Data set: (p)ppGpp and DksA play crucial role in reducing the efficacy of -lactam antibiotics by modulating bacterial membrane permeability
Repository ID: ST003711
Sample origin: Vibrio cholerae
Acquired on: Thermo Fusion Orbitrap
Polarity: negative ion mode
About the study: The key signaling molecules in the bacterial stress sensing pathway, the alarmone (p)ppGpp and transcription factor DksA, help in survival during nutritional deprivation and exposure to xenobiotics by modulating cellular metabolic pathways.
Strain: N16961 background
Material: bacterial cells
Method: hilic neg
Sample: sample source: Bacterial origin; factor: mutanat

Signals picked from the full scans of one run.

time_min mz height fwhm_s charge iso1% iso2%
2.83 117.0556 2.4e4 11 - - -
2.83 358.1986 2.4e4 9 - - -
2.83 259.0131 2.3e4 9 - - -
2.83 370.1622 2.3e4 7 - - -
2.83 173.0091 2.1e4 7 - - -
2.83 345.1782 1.9e4 9 - - -
2.83 173.0931 1.7e4 7 - - -
2.83 301.1407 1.7e4 7 - - -
2.83 201.0405 1.7e4 11 - - -
2.83 315.1676 1.6e4 7 - - -
2.83 127.0763 1.6e4 12 - - -
2.83 355.0883 1.5e4 7 - - -
2.83 252.9704 1.5e4 9 - - -
2.83 141.0556 1.4e4 9 - - -
2.83 372.2142 1.4e4 9 - - -
2.83 202.1085 1.4e4 9 - - -
2.83 234.9785 1.4e4 9 - - -
2.83 72.9929 1.3e4 14 - - -
2.83 244.1192 1.3e4 7 - - -
2.83 99.0450 1.2e4 18 - - -
2.83 313.0786 1.2e4 9 - - -
2.83 146.0280 1.1e4 9 - - -
2.83 203.0561 1.1e4 21 - - -
2.83 275.0177 9.3e3 11 - - -
2.83 250.0934 9.2e3 9 - - -
2.83 287.1250 9.2e3 18 - - -
2.83 157.0141 8.8e3 9 - - -
2.83 213.0769 7.7e3 9 - - -
2.83 114.0559 7.5e3 11 - - -
2.83 169.8771 5.8e3 62 - - -
2.86 250.9732 3.5e4 12 - - -
2.86 216.0514 2.1e4 11 - - -
2.86 207.0510 1.8e4 12 - - -
2.86 273.1458 1.8e4 11 - - -
2.86 266.0897 1.8e4 32 - - -
2.86 469.3034 1.6e4 7 - - -
2.86 241.0025 1.4e4 7 - - -
2.86 177.0040 1.4e4 9 - - -
2.86 344.1829 1.4e4 12 - - -
2.86 277.9922 9.5e3 12 - - -
2.86 158.9117 9.3e3 37 - - -
2.86 222.9782 8.7e3 11 - - -
2.86 500.6579 8.2e3 21 - - -
2.86 372.9885 7.2e3 158 - - -
2.89 216.0990 3.9e4 7 - - -
2.89 311.0242 3.5e4 11 - - -
2.89 141.9237 3.0e4 170 - - -
2.89 103.0035 2.9e4 28 - - -
2.89 163.0400 2.7e4 12 - - -
2.89 178.9518 2.6e4 9 - - -
2.89 165.0767 1.9e4 21 - - -
2.89 164.0577 1.9e4 25 - - -
2.89 135.0451 1.6e4 170 - - -
2.89 135.9708 1.4e4 163 - - -
2.89 91.0300 1.4e4 94 - - -
2.89 375.1311 1.2e4 25 - - -
2.89 215.0926 1.2e4 9 - - -
2.89 313.0213 1.1e4 9 - - -
2.89 408.6268 9.8e3 7 - - -
2.89 241.0119 9.4e3 7 - - -
2.89 209.0667 9.0e3 12 - - -
2.89 331.1625 8.5e3 7 - - -
2.89 329.1527 8.5e3 7 - - -
2.89 342.9999 7.9e3 18 - - -
2.89 186.8286 7.5e3 7 - - -
2.89 346.9284 7.4e3 7 - - -
2.89 225.0981 7.1e3 7 - - -
2.89 715.5119 6.2e3 41 - - -
2.89 136.0403 5.1e3 12 - - -
2.92 247.1705 4.6e4 190 - - -
2.92 182.9968 3.8e4 9 - - -
2.92 242.9854 3.3e4 138 - - -
2.92 205.1598 3.2e4 115 - - -
2.92 98.9667 2.9e4 12 - - -
2.92 213.0075 2.0e4 16 - - -
2.92 467.2440 1.8e4 158 1 36 -
2.92 275.0709 1.5e4 9 - - -
2.92 279.2331 1.5e4 138 - - -
2.92 411.1079 1.4e4 11 - - -
2.92 177.0921 1.3e4 138 - - -
2.92 251.0786 1.2e4 18 - - -
2.92 213.1861 1.0e4 73 - - -
2.92 114.9802 1.0e4 9 - - -
2.92 223.0824 9.1e3 28 - - -
2.92 255.0889 9.1e3 21 - - -
2.92 674.4675 8.2e3 35 - - -
2.92 406.9495 8.2e3 112 - - -
2.92 160.9113 7.7e3 25 - - -
2.92 293.0032 6.3e3 25 - - -
2.92 386.2299 6.3e3 12 - - -
2.92 435.1524 5.8e3 16 - - -
2.95 297.1532 2.9e4 188 1 19 -
2.95 167.0210 2.2e4 12 - - -
2.95 326.1879 1.4e4 25 - - -
2.95 212.0752 1.1e4 30 - - -
2.95 285.1822 5.1e3 23 - - -
2.95 374.9856 5.1e3 11 - - -
2.98 194.9969 3.8e4 9 - - -
2.98 117.0027 1.6e4 5 - - -
3.01 220.0827 3.3e4 14 - - -
